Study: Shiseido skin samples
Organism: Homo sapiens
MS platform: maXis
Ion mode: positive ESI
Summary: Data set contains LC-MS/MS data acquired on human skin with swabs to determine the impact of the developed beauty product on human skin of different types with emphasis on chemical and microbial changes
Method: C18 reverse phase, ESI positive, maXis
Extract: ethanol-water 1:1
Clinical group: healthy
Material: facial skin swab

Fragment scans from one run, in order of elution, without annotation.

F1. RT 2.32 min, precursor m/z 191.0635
(125.025,12%),
(134.965,2%),
(139.049,9%),
(143.997,15%),
(147.034,8%),
(156.975,11%),
(159.065,12%),
(160.990,10%),
(162.012,14%),
(169.056,8%),
(174.972,8%),
(179.008,15%),
(189.103,2%),
(191.063,100%)

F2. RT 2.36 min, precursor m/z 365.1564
(212.924,35%),
(229.091,29%),
(244.109,29%),
(283.354,30%),
(294.895,32%),
(302.828,30%),
(305.883,36%),
(312.884,31%),
(321.121,42%),
(336.899,29%),
(357.220,31%),
(363.123,29%),
(363.154,72%),
(365.155,100%)

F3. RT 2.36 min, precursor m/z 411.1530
(152.065,14%),
(251.078,14%),
(291.346,15%),
(314.856,22%),
(320.293,13%),
(321.111,17%),
(332.861,16%),
(343.101,15%),
(356.851,15%),
(362.882,13%),
(365.147,100%),
(380.849,20%),
(380.874,13%),
(409.195,21%)

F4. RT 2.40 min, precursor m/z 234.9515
(139.040,11%),
(151.028,11%),
(158.993,9%),
(177.005,10%),
(182.926,12%),
(191.941,10%),
(193.948,23%),
(198.926,13%),
(202.949,12%),
(212.957,12%),
(217.036,9%),
(218.956,11%),
(219.055,20%),
(234.950,100%)

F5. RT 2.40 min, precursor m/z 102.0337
(79.020,20%),
(84.961,100%),
(88.025,37%),
(100.035,6%)

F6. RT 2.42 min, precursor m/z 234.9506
(137.093,6%),
(177.013,5%),
(185.070,8%),
(191.058,11%),
(195.123,5%),
(198.933,22%),
(206.094,9%),
(208.937,7%),
(211.969,8%),
(212.967,9%),
(213.083,9%),
(216.942,5%),
(219.051,8%),
(234.952,100%)

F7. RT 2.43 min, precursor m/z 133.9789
(86.102,16%),
(114.992,6%),
(116.986,49%),
(133.978,100%)

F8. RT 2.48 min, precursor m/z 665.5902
(183.080,16%),
(205.092,100%),
(206.093,7%),
(207.091,6%),
(233.065,8%),
(289.034,7%),
(492.820,6%),
(506.873,7%),
(540.834,8%),
(552.905,6%),
(570.431,6%),
(622.101,8%),
(628.824,7%),
(637.934,7%)

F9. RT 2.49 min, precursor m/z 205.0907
(137.013,2%),
(139.054,9%),
(145.017,3%),
(148.147,1%),
(161.063,15%),
(170.960,2%),
(173.084,1%),
(181.038,4%),
(183.078,23%),
(184.078,2%),
(187.137,1%),
(189.047,4%),
(194.915,1%),
(205.091,100%)

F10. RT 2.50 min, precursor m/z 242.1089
(139.051,2%),
(167.067,5%),
(174.077,3%),
(189.081,4%),
(190.040,2%),
(196.033,3%),
(198.085,3%),
(205.030,3%),
(205.913,3%),
(207.055,3%),
(219.050,5%),
(220.097,25%),
(232.927,3%),
(242.109,100%)

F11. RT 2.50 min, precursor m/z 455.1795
(225.856,9%),
(251.079,12%),
(276.990,8%),
(281.923,9%),
(295.115,8%),
(321.122,13%),
(349.363,9%),
(355.900,8%),
(377.126,8%),
(399.822,8%),
(409.178,100%),
(410.170,22%),
(411.172,9%),
(453.213,8%)

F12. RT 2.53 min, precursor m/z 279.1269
(160.057,5%),
(167.065,8%),
(182.070,8%),
(190.073,5%),
(204.082,22%),
(207.055,10%),
(209.069,9%),
(211.088,12%),
(226.096,6%),
(227.004,6%),
(230.926,5%),
(251.079,14%),
(260.916,6%),
(279.128,100%)

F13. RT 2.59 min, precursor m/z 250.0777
(176.896,38%),
(186.931,24%),
(188.885,24%),
(190.976,26%),
(193.063,38%),
(207.078,21%),
(212.914,21%),
(216.936,16%),
(223.065,28%),
(232.929,35%),
(232.961,27%),
(241.925,29%),
(243.126,24%),
(250.080,100%)

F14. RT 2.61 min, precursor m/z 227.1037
(152.062,1%),
(161.067,5%),
(183.077,8%),
(184.967,1%),
(189.041,5%),
(194.911,1%),
(196.089,1%),
(205.090,17%),
(206.092,1%),
(207.054,2%),
(209.196,1%),
(218.101,1%),
(219.073,1%),
(227.104,100%)

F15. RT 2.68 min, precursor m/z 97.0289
(88.024,100%)

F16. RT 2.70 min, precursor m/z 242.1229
(87.043,29%),
(89.052,55%),
(119.078,29%),
(171.036,41%),
(175.081,43%),
(181.099,31%),
(189.051,51%),
(192.984,45%),
(193.065,100%),
(218.089,65%),
(220.107,29%),
(230.053,36%),
(230.937,44%),
(242.124,38%)

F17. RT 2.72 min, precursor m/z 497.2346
(263.890,2%),
(297.064,2%),
(395.483,2%),
(403.928,2%),
(437.244,2%),
(438.288,2%),
(447.493,3%),
(477.045,2%),
(480.959,2%),
(482.264,2%),
(490.281,3%),
(491.194,2%),
(495.240,25%),
(497.237,100%)

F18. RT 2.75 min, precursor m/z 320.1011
(86.097,21%),
(167.074,25%),
(241.938,22%),
(249.122,22%),
(250.126,21%),
(253.874,22%),
(259.947,26%),
(264.898,22%),
(269.918,19%),
(281.885,25%),
(300.920,20%),
(311.088,25%),
(318.189,23%),
(320.104,100%)

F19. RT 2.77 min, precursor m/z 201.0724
(166.955,11%),
(169.977,6%),
(172.965,9%),
(183.983,7%),
(184.972,12%),
(185.975,8%),
(191.935,2%),
(192.936,7%),
(201.073,100%)

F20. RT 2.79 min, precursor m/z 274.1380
(133.085,23%),
(134.089,16%),
(174.985,12%),
(193.066,46%),
(219.078,27%),
(229.102,17%),
(236.950,15%),
(237.063,14%),
(251.110,11%),
(255.073,10%),
(263.106,31%),
(264.138,11%),
(272.138,23%),
(274.138,100%)

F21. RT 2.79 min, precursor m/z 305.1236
(163.027,4%),
(171.031,4%),
(189.044,4%),
(204.874,4%),
(207.054,9%),
(233.071,22%),
(251.078,16%),
(252.088,4%),
(270.916,7%),
(277.094,22%),
(278.102,3%),
(282.123,100%),
(286.146,4%),
(303.108,10%)

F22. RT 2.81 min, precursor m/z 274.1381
(89.058,9%),
(133.016,10%),
(155.069,9%),
(197.003,7%),
(215.015,8%),
(219.024,8%),
(219.081,21%),
(220.110,10%),
(228.154,8%),
(236.948,7%),
(252.964,8%),
(256.138,10%),
(263.108,13%),
(274.138,100%)

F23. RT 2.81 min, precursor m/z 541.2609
(181.048,5%),
(185.052,3%),
(331.161,3%),
(369.894,3%),
(395.059,4%),
(395.480,4%),
(413.933,4%),
(436.944,3%),
(447.106,3%),
(498.493,8%),
(507.500,18%),
(516.505,4%),
(539.268,36%),
(541.262,100%)

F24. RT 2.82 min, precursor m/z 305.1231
(137.022,7%),
(137.096,10%),
(149.009,7%),
(209.066,10%),
(233.073,14%),
(241.068,7%),
(251.072,7%),
(272.956,7%),
(277.093,13%),
(278.113,7%),
(282.122,100%),
(282.199,8%),
(283.120,9%),
(297.896,10%)

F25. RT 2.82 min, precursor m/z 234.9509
(113.057,11%),
(160.954,14%),
(173.048,16%),
(189.042,38%),
(191.053,12%),
(198.934,42%),
(207.057,26%),
(207.118,11%),
(208.065,14%),
(209.070,37%),
(218.944,12%),
(219.053,61%),
(226.037,13%),
(234.953,100%)

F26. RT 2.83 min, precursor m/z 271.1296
(184.940,16%),
(189.048,18%),
(193.944,23%),
(200.951,16%),
(205.087,14%),
(208.991,15%),
(232.931,16%),
(234.951,100%),
(235.953,21%),
(242.904,18%),
(249.117,28%),
(251.078,16%),
(252.962,94%),
(271.131,59%)

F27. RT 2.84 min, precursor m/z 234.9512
(95.085,8%),
(113.059,13%),
(122.102,10%),
(157.103,8%),
(176.024,10%),
(193.950,8%),
(198.932,11%),
(200.950,23%),
(202.953,20%),
(209.068,8%),
(216.969,8%),
(218.955,8%),
(219.056,13%),
(234.952,100%)

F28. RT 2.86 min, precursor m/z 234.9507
(168.983,11%),
(169.040,10%),
(171.030,14%),
(189.036,9%),
(198.932,18%),
(207.051,27%),
(210.110,14%),
(216.943,26%),
(217.062,12%),
(217.115,16%),
(217.943,13%),
(219.053,28%),
(226.117,18%),
(234.954,100%)

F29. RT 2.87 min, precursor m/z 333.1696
(89.059,17%),
(110.061,16%),
(216.075,17%),
(221.091,17%),
(295.919,14%),
(312.110,22%),
(313.145,38%),
(313.667,20%),
(313.893,16%),
(313.934,15%),
(324.390,18%),
(330.941,21%),
(331.207,19%),
(333.173,100%)

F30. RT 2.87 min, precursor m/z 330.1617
(154.060,39%),
(189.040,29%),
(243.867,24%),
(258.892,33%),
(260.920,27%),
(276.913,37%),
(286.138,41%),
(294.919,71%),
(296.150,25%),
(301.176,25%),
(310.916,27%),
(311.119,28%),
(312.930,40%),
(330.159,100%)

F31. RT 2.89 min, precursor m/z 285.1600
(89.061,52%),
(133.083,46%),
(151.041,23%),
(177.108,18%),
(181.053,25%),
(193.063,18%),
(198.106,22%),
(240.925,18%),
(251.160,18%),
(255.050,23%),
(263.108,25%),
(274.720,23%),
(283.182,28%),
(285.156,100%)

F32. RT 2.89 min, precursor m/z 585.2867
(193.055,2%),
(196.113,1%),
(219.099,2%),
(261.129,1%),
(279.119,2%),
(358.928,1%),
(375.865,2%),
(419.237,1%),
(435.237,2%),
(449.136,1%),
(526.795,1%),
(581.170,1%),
(583.294,5%),
(585.287,100%)

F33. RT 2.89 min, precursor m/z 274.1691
(89.058,41%),
(133.085,100%),
(151.041,39%),
(177.060,20%),
(177.108,48%),
(181.050,29%),
(203.945,21%),
(216.967,21%),
(234.952,40%),
(236.962,30%),
(237.021,23%),
(252.963,29%),
(254.967,23%),
(271.065,23%)

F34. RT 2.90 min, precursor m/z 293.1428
(157.085,2%),
(161.064,3%),
(170.080,2%),
(189.042,3%),
(207.057,2%),
(219.107,3%),
(227.107,3%),
(233.070,8%),
(240.111,3%),
(249.114,3%),
(251.085,2%),
(271.128,10%),
(277.099,4%),
(293.144,100%)

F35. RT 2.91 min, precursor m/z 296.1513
(98.103,9%),
(155.029,10%),
(202.108,12%),
(214.910,10%),
(220.091,11%),
(240.923,10%),
(241.137,10%),
(250.151,14%),
(259.033,10%),
(271.013,11%),
(283.915,10%),
(285.019,10%),
(287.076,10%),
(296.153,100%)

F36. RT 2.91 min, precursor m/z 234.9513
(110.057,7%),
(175.930,6%),
(184.944,7%),
(189.044,8%),
(198.928,31%),
(207.052,8%),
(207.819,7%),
(208.130,6%),
(209.066,10%),
(209.139,7%),
(216.935,20%),
(219.057,17%),
(229.949,7%),
(234.948,100%)

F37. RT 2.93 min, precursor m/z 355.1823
(157.079,10%),
(187.053,8%),
(252.869,8%),
(256.882,7%),
(274.880,7%),
(290.900,10%),
(308.906,8%),
(320.095,6%),
(331.164,8%),
(338.872,8%),
(338.910,8%),
(352.674,12%),
(353.148,7%),
(355.184,100%)

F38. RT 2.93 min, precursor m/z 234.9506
(115.007,7%),
(141.026,8%),
(155.110,6%),
(184.074,8%),
(203.933,5%),
(207.057,18%),
(209.067,12%),
(212.972,6%),
(214.115,8%),
(216.940,18%),
(219.062,8%),
(223.129,5%),
(233.105,6%),
(234.952,100%)

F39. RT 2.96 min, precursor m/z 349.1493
(145.020,3%),
(173.076,3%),
(189.043,7%),
(207.054,8%),
(233.073,10%),
(251.079,18%),
(277.095,17%),
(278.096,3%),
(304.137,6%),
(321.125,6%),
(326.147,100%),
(326.650,24%),
(327.148,7%),
(347.138,6%)

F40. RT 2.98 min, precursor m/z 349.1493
(174.973,5%),
(189.040,6%),
(207.050,8%),
(225.068,6%),
(233.072,6%),
(251.079,9%),
(259.086,9%),
(277.096,12%),
(291.126,7%),
(295.109,6%),
(326.147,100%),
(326.652,9%),
(327.156,12%),
(329.066,5%)

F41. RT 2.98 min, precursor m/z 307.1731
(89.060,79%),
(133.084,59%),
(188.105,35%),
(206.890,33%),
(215.889,28%),
(222.887,52%),
(226.059,35%),
(241.917,28%),
(263.130,28%),
(269.921,37%),
(283.030,30%),
(297.101,33%),
(297.899,29%),
(305.161,100%)

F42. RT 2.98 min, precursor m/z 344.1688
(95.086,11%),
(114.056,7%),
(137.061,3%),
(163.079,3%),
(181.044,3%),
(187.058,4%),
(254.138,100%),
(255.140,17%),
(298.163,5%),
(305.044,3%),
(326.165,6%),
(327.885,3%),
(342.086,3%),
(344.172,25%)

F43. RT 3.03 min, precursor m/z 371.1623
(189.046,10%),
(207.058,15%),
(225.067,5%),
(233.069,22%),
(251.080,14%),
(259.087,4%),
(277.094,16%),
(321.125,4%),
(337.673,4%),
(347.128,5%),
(348.161,100%),
(348.662,18%),
(349.168,5%),
(365.150,7%)

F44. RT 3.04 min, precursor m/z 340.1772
(175.081,2%),
(185.034,1%),
(251.077,1%),
(270.934,1%),
(281.897,2%),
(284.175,1%),
(289.857,1%),
(303.034,1%),
(306.381,2%),
(330.201,2%),
(337.671,6%),
(338.180,5%),
(338.676,3%),
(340.179,100%)

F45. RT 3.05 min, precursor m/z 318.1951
(89.059,100%),
(133.088,38%),
(144.065,46%),
(164.105,50%),
(177.112,79%),
(179.081,30%),
(222.074,41%),
(241.086,36%),
(260.914,33%),
(261.102,32%),
(268.920,42%),
(300.900,34%),
(309.908,30%),
(315.114,59%)

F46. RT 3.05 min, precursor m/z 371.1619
(189.044,16%),
(196.091,19%),
(207.050,23%),
(207.095,15%),
(249.078,19%),
(277.863,15%),
(296.865,15%),
(297.897,19%),
(307.937,16%),
(337.383,16%),
(346.157,18%),
(348.161,100%),
(348.663,93%),
(350.871,16%)

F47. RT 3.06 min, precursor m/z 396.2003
(89.059,7%),
(133.086,6%),
(184.936,5%),
(221.139,4%),
(251.070,5%),
(295.881,4%),
(300.137,4%),
(337.880,5%),
(349.185,4%),
(350.867,5%),
(370.668,5%),
(374.197,5%),
(388.234,6%),
(396.200,100%)

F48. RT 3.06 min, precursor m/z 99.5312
(79.018,21%),
(88.022,45%),
(97.029,100%)

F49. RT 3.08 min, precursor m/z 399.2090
(89.061,21%),
(275.890,16%),
(291.100,18%),
(309.112,20%),
(315.047,16%),
(330.110,27%),
(334.875,17%),
(351.943,15%),
(358.162,18%),
(359.381,20%),
(365.128,15%),
(383.147,100%),
(396.700,34%),
(399.208,67%)

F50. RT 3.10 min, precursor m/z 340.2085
(89.060,84%),
(111.076,6%),
(124.084,10%),
(133.087,100%),
(134.089,9%),
(151.096,7%),
(155.101,8%),
(164.107,9%),
(175.098,7%),
(177.112,58%),
(221.138,10%),
(265.165,7%),
(283.175,17%),
(310.095,7%)

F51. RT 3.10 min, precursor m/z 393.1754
(189.042,7%),
(207.052,16%),
(233.069,18%),
(234.077,4%),
(251.080,23%),
(259.080,4%),
(277.097,14%),
(278.097,5%),
(321.126,5%),
(348.163,6%),
(359.689,5%),
(370.172,100%),
(370.670,27%),
(371.174,9%)

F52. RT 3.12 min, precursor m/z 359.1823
(133.084,11%),
(177.111,8%),
(183.081,6%),
(199.182,12%),
(200.176,7%),
(210.114,8%),
(227.175,10%),
(263.080,9%),
(277.095,6%),
(284.139,7%),
(306.909,6%),
(328.098,7%),
(337.668,7%),
(359.180,100%)

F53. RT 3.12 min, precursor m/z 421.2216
(134.089,4%),
(152.068,5%),
(177.067,5%),
(181.096,6%),
(193.100,5%),
(259.043,5%),
(331.114,6%),
(355.149,6%),
(387.172,8%),
(391.145,6%),
(393.785,5%),
(418.723,7%),
(419.219,13%),
(421.223,100%)

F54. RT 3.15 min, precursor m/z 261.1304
(122.057,1%),
(124.109,1%),
(167.074,2%),
(196.089,1%),
(197.087,1%),
(220.928,1%),
(222.923,2%),
(233.069,2%),
(243.024,1%),
(246.111,1%),
(252.098,1%),
(255.108,1%),
(259.090,1%),
(261.130,100%)

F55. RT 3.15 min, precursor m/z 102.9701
(84.960,100%),
(99.531,6%)

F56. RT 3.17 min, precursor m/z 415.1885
(233.071,19%),
(251.081,17%),
(252.080,6%),
(277.095,10%),
(303.109,7%),
(314.863,9%),
(368.878,7%),
(381.194,5%),
(381.693,7%),
(382.210,5%),
(384.208,5%),
(392.187,100%),
(392.688,21%),
(393.190,11%)

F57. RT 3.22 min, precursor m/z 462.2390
(89.058,4%),
(177.113,7%),
(247.137,4%),
(255.120,4%),
(263.080,4%),
(277.104,4%),
(392.831,4%),
(393.209,6%),
(428.849,5%),
(440.231,11%),
(446.869,7%),
(454.263,13%),
(454.758,9%),
(462.241,100%)

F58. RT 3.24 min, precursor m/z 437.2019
(207.056,19%),
(233.075,10%),
(277.094,36%),
(283.146,9%),
(326.144,13%),
(365.825,8%),
(375.872,9%),
(392.189,11%),
(403.215,17%),
(407.138,8%),
(414.202,100%),
(414.704,60%),
(415.217,14%),
(435.202,14%)

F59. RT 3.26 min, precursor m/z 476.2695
(89.059,42%),
(101.061,22%),
(133.087,100%),
(177.113,32%),
(195.122,15%),
(238.127,14%),
(261.131,12%),
(349.177,15%),
(361.178,22%),
(393.207,40%),
(405.210,17%),
(437.237,26%),
(449.235,35%),
(476.265,47%)

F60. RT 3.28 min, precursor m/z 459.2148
(207.057,11%),
(233.068,17%),
(251.082,23%),
(277.095,20%),
(370.172,16%),
(392.187,14%),
(392.683,6%),
(414.202,9%),
(425.228,15%),
(425.730,8%),
(428.234,7%),
(436.214,100%),
(436.713,36%),
(437.220,15%)

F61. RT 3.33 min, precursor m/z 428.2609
(89.083,85%),
(102.098,5%),
(107.100,8%),
(133.121,100%),
(134.123,5%),
(175.140,5%),
(177.159,71%),
(178.167,6%),
(195.171,7%),
(199.178,14%),
(221.199,15%),
(265.235,6%),
(283.251,13%),
(327.287,11%)

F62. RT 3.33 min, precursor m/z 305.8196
(151.077,79%),
(171.077,50%),
(189.812,49%),
(194.969,37%),
(196.140,47%),
(219.164,48%),
(233.135,91%),
(237.941,43%),
(247.206,45%),
(251.146,100%),
(284.211,48%),
(285.042,40%),
(297.976,74%),
(303.241,41%)

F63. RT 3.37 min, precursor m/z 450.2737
(87.069,5%),
(89.083,61%),
(131.105,9%),
(133.121,100%),
(134.126,6%),
(155.140,9%),
(164.148,7%),
(175.143,6%),
(177.159,56%),
(199.179,13%),
(221.195,17%),
(239.212,5%),
(283.250,5%),
(327.292,7%)

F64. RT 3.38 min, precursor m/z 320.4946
(153.111,41%),
(174.117,30%),
(189.091,100%),
(196.136,65%),
(204.828,35%),
(218.156,38%),
(233.130,62%),
(251.154,50%),
(262.198,100%),
(263.178,73%),
(271.205,47%),
(277.167,51%),
(284.217,43%),
(307.975,33%)

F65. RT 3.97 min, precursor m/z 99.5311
(79.018,70%),
(79.521,27%),
(81.524,26%),
(88.024,27%),
(90.525,67%),
(99.531,100%)

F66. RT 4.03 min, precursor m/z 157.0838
(84.961,9%),
(95.084,6%),
(112.964,10%),
(115.969,14%),
(120.989,7%),
(124.975,10%),
(134.979,11%),
(138.994,10%),
(142.984,11%),
(157.083,100%)

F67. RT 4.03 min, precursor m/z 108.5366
(88.025,41%),
(97.031,100%),
(99.000,24%),
(99.882,7%),
(105.008,44%)

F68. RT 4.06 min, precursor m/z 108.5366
(79.014,83%),
(88.023,100%),
(90.946,45%),
(100.024,13%),
(106.036,76%)

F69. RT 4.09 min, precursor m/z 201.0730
(103.077,10%),
(113.100,2%),
(158.956,7%),
(164.967,8%),
(174.998,8%),
(182.934,8%),
(183.144,6%),
(184.968,5%),
(191.976,9%),
(201.075,100%)

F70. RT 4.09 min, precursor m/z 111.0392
(74.974,41%),
(78.000,34%),
(88.023,100%),
(98.901,11%)

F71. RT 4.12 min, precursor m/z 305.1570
(152.983,6%),
(177.129,6%),
(204.103,4%),
(214.215,7%),
(217.103,4%),
(229.889,7%),
(252.909,7%),
(255.052,5%),
(264.146,8%),
(288.933,5%),
(293.867,11%),
(303.178,7%),
(303.221,6%),
(305.157,100%)

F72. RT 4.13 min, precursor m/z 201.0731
(125.093,16%),
(166.952,19%),
(194.990,16%),
(201.072,100%)

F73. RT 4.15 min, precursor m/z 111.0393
(78.895,13%),
(79.021,37%),
(87.004,31%),
(88.024,100%),
(90.018,10%),
(90.903,15%),
(91.025,5%),
(97.029,51%),
(99.013,24%),
(100.032,37%),
(109.039,13%)

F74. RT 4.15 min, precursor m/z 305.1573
(137.060,8%),
(203.024,6%),
(204.877,6%),
(213.061,7%),
(216.164,1%),
(264.883,1%),
(264.960,6%),
(267.909,6%),
(269.112,8%),
(286.287,4%),
(286.939,6%),
(289.171,5%),
(290.065,2%),
(305.155,100%)

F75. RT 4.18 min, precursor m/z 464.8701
(87.047,37%),
(133.085,48%),
(292.908,36%),
(299.897,45%),
(300.087,34%),
(350.877,62%),
(368.881,83%),
(369.877,49%),
(369.913,35%),
(374.823,38%),
(410.847,56%),
(428.857,100%),
(446.867,82%),
(464.872,99%)

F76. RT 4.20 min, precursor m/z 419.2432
(163.080,48%),
(212.923,79%),
(287.044,51%),
(291.156,52%),
(294.027,58%),
(299.127,47%),
(332.918,72%),
(341.871,100%),
(376.342,51%),
(379.861,49%),
(382.119,54%),
(382.858,55%),
(394.174,66%),
(407.365,47%)

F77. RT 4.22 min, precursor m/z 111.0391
(79.019,100%),
(88.023,69%),
(99.012,82%),
(109.043,78%)

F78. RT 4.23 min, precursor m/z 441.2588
(80.055,42%),
(89.061,77%),
(126.971,35%),
(147.100,36%),
(161.123,43%),
(193.023,43%),
(199.099,41%),
(205.003,42%),
(227.895,37%),
(266.096,35%),
(314.206,32%),
(341.809,33%),
(439.175,50%),
(441.253,100%)

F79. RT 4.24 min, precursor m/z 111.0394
(79.020,54%),
(87.008,100%),
(88.024,23%),
(97.031,74%),
(98.953,16%),
(99.049,11%),
(100.035,25%)

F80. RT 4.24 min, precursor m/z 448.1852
(119.087,9%),
(159.116,8%),
(186.991,14%),
(189.160,9%),
(214.983,19%),
(232.994,12%),
(233.156,7%),
(271.929,10%),
(275.009,14%),
(288.986,7%),
(293.018,18%),
(293.071,8%),
(439.181,12%),
(448.186,100%)

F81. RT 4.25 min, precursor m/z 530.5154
(89.060,35%),
(131.067,16%),
(133.088,100%),
(134.089,12%),
(145.084,20%),
(155.097,26%),
(177.112,38%),
(221.139,25%),
(321.119,12%),
(386.880,15%),
(409.171,13%),
(497.260,17%),
(508.001,13%),
(527.287,14%)

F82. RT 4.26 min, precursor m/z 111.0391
(88.025,100%),
(88.112,8%),
(100.038,27%)

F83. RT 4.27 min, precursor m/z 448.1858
(103.074,79%),
(170.998,41%),
(271.926,100%),
(282.133,46%),
(311.033,50%),
(326.064,34%),
(342.158,38%),
(367.018,39%),
(368.898,37%),
(394.178,46%),
(426.885,35%),
(429.343,40%),
(446.003,41%),
(448.189,37%)

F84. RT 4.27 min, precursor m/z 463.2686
(131.106,11%),
(177.118,13%),
(303.158,14%),
(314.843,14%),
(356.813,18%),
(368.887,16%),
(374.826,22%),
(392.824,21%),
(410.840,20%),
(411.854,15%),
(428.853,12%),
(446.855,16%),
(460.770,20%),
(463.269,100%)

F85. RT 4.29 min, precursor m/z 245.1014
(129.022,9%),
(178.890,3%),
(210.053,3%),
(213.863,5%),
(214.920,11%),
(220.971,13%),
(226.178,12%),
(227.061,22%),
(236.100,11%),
(245.099,100%)

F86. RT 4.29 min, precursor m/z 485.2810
(103.076,23%),
(241.934,18%),
(263.906,20%),
(310.912,29%),
(314.858,19%),
(328.177,21%),
(410.841,25%),
(416.402,19%),
(428.882,26%),
(446.867,23%),
(448.711,21%),
(464.872,25%),
(482.274,38%),
(485.281,100%)

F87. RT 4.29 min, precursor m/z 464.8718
(97.017,28%),
(133.086,31%),
(216.130,29%),
(299.910,29%),
(314.852,45%),
(368.886,33%),
(374.820,35%),
(392.832,63%),
(410.831,46%),
(411.713,31%),
(428.847,92%),
(446.857,100%),
(463.243,45%),
(464.876,49%)

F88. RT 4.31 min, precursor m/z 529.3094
(144.075,5%),
(161.115,6%),
(207.052,6%),
(251.081,8%),
(273.908,4%),
(321.125,5%),
(442.788,4%),
(469.481,4%),
(519.007,5%),
(522.416,4%),
(526.319,5%),
(526.799,12%),
(527.331,11%),
(529.309,100%)

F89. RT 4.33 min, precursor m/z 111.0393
(79.019,37%),
(82.070,5%),
(87.005,21%),
(88.024,100%),
(89.917,9%),
(92.942,20%),
(93.037,6%),
(97.031,54%),
(99.010,38%),
(100.032,68%),
(101.064,4%),
(111.041,27%)

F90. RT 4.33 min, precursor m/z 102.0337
(79.020,23%),
(84.961,38%),
(88.021,100%),
(90.102,2%)

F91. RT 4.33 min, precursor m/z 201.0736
(97.101,7%),
(131.976,8%),
(159.966,5%),
(173.925,11%),
(176.980,10%),
(184.972,7%),
(192.055,2%),
(192.115,4%),
(192.951,10%),
(195.994,7%),
(201.074,100%)
